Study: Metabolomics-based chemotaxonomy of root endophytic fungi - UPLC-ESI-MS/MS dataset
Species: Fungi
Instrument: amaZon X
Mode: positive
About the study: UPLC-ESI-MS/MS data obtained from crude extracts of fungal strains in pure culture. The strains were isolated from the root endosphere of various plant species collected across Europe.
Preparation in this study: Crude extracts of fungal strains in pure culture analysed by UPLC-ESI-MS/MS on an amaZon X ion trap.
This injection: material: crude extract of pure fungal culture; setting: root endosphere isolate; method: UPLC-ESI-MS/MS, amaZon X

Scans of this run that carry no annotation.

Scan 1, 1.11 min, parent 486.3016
<mz>371.965 353.985 269.984 383.994 257.975 385.015 402.004 354.946 372.997 467.966 327.986 428.069 373.972 403.056 270.960 329.970 356.004 470.063 386.046 371.021 469.043 444.016 425.967 271.942 404.005</mz>
<int>100.00 62.11 44.46 40.45 29.39 18.77 18.44 17.69 16.83 12.89 10.42 9.64 9.52 9.43 8.07 6.60 6.51 6.12 5.87 5.57 4.65 4.62 4.54 4.14 4.02</int>

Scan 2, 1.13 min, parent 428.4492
<mz>314.014 410.023 270.006 283.996 314.957 386.018 271.978 411.018 398.013 327.044 270.971 310.013 326.075 387.066 299.037 344.033 285.012 384.025 312.011 409.386 330.045 409.067 392.033 325.038 288.973 367.999</mz>
<int>100.00 95.31 48.63 37.04 33.91 32.28 19.25 18.98 12.21 10.46 10.38 9.27 9.12 7.99 7.46 7.02 6.93 6.23 5.41 5.25 5.12 4.70 4.58 4.29 4.25 4.06</int>

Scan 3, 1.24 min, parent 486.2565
<mz>371.962 353.987 269.994 384.014 402.067 467.999 257.935 384.989 372.973 427.982 354.976 328.006 444.012 270.952 341.982 288.967 371.381 403.033 386.005 329.959 371.034 429.052 425.977 470.011 342.927 398.015 404.030 450.047</mz>
<int>100.00 79.05 60.50 56.40 36.08 34.03 32.96 24.51 20.59 20.57 19.86 16.31 13.93 11.77 11.71 9.43 9.28 9.02 8.44 8.37 7.84 7.71 7.52 6.98 6.52 6.07 5.99 5.93</int>

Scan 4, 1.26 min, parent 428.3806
<mz>410.025 313.979 283.995 386.019 269.973 315.018 309.998 271.991 411.047 409.020 324.026 384.018 327.970 391.998 397.987 326.013 298.960 271.021 327.016 383.042 386.995 312.002 282.086 369.039 268.095 284.983 341.011 229.104</mz>
<int>100.00 99.12 56.40 54.10 48.12 30.57 25.44 20.37 19.06 11.27 10.77 10.75 10.59 9.95 9.70 8.59 8.15 7.83 7.50 6.42 6.25 5.66 5.39 5.20 5.03 4.57 4.55 4.29</int>

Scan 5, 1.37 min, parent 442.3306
<mz>269.993 424.031 297.999 425.005 323.988 400.016 270.976 299.021 329.023 398.076 325.022 406.082 341.053 426.042 280.053 341.960 286.001 223.999 326.077 399.027 340.064 338.092 423.051 354.001 424.716 300.026 241.902 313.044</mz>
<int>100.00 96.63 65.72 32.35 32.30 31.30 25.44 17.32 17.15 17.04 9.71 8.97 8.25 7.98 7.68 7.65 7.24 6.48 6.15 6.15 6.09 5.97 5.80 5.53 5.24 5.12 4.96 4.88</int>

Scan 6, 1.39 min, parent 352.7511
<mz>243.979 263.988 195.022 307.045 333.122 244.997 269.980 177.017 181.114 179.103 175.028 246.007 157.040 271.042 185.011 273.028 155.051 217.085 255.873 152.984 305.093 334.025 292.128 197.984 301.709 138.950 243.053 154.053</mz>
<int>100.00 85.94 36.74 35.30 33.06 32.91 32.81 32.57 31.93 31.27 30.35 25.24 23.82 18.91 15.54 15.25 15.23 15.16 14.72 14.58 14.38 13.93 12.81 12.49 12.41 12.39 11.97 11.18</int>

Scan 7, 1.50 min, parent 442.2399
<mz>424.048 269.953 297.993 425.046 324.052 271.010 400.020 329.030 341.064 398.030 423.053 298.964 242.028 397.000 296.034 325.000 406.111 354.079 337.970 310.003 400.985 286.028 357.085 405.073 273.027 342.091 356.111 288.967</mz>
<int>100.00 82.23 49.61 38.53 26.78 24.00 21.29 15.42 12.02 11.40 11.00 8.59 8.36 8.25 8.15 6.92 6.17 5.73 5.47 5.42 5.38 5.29 4.91 4.84 4.23 4.19 4.18 4.17</int>

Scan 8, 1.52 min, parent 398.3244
<mz>354.073 372.029 380.081 363.034 381.063 310.043 372.327 355.066 373.049 336.038 379.005 337.063 373.383 311.070 298.041 361.097 373.670 353.008 362.065 356.009 329.087 371.029</mz>
<int>100.00 64.16 44.87 32.25 32.18 24.30 23.65 23.23 22.47 18.36 11.95 11.41 11.33 8.84 8.44 7.75 7.58 6.57 5.80 5.38 4.96 4.01</int>

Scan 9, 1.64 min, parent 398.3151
<mz>354.060 380.074 363.082 379.032 336.074 372.047 355.028 310.019 381.060 372.396 339.976 360.992 337.036 382.088 313.916 298.999 356.074 337.997 361.993 296.080 311.003 298.012 371.009 318.103 285.911 353.149 373.900 372.726</mz>
<int>100.00 99.71 40.87 30.71 28.83 28.69 27.64 27.03 26.78 15.75 13.53 12.63 12.09 11.57 11.43 10.78 9.74 9.70 9.69 9.43 9.09 8.93 8.09 7.33 6.48 6.12 6.10 5.90</int>

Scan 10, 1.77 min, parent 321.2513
<mz>303.021 181.075 199.073 212.970 185.025 304.043 285.011 163.092 101.093 139.085 113.102 260.932</mz>
<int>100.00 50.44 14.48 14.26 13.88 13.62 12.15 9.28 7.33 6.45 4.28 4.16</int>

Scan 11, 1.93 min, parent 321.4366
<mz>302.999 181.037 302.083 212.919 199.097 258.066 187.959 139.183 303.926 101.128 226.010 203.973 260.964 185.035 275.991 286.053 163.041 246.116 206.959 277.031 263.053 284.082 242.928 286.961 256.973 294.055 285.013 190.908</mz>
<int>100.00 36.04 30.40 19.64 16.85 15.84 14.60 14.15 13.44 13.17 12.78 12.45 12.36 11.77 11.61 9.49 9.41 9.19 8.51 8.51 8.36 8.29 8.27 7.99 7.57 7.50 7.29 6.84</int>

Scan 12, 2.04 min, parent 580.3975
<mz>563.001 561.987 563.973 408.995 372.025 535.989 373.020 390.042 560.982 406.068 370.960 518.086 524.016 388.952 407.064 382.027 409.994 368.996</mz>
<int>100.00 59.42 28.44 23.24 23.01 18.66 16.49 14.37 11.36 10.99 7.84 5.81 5.80 5.63 5.47 4.86 4.35 4.00</int>
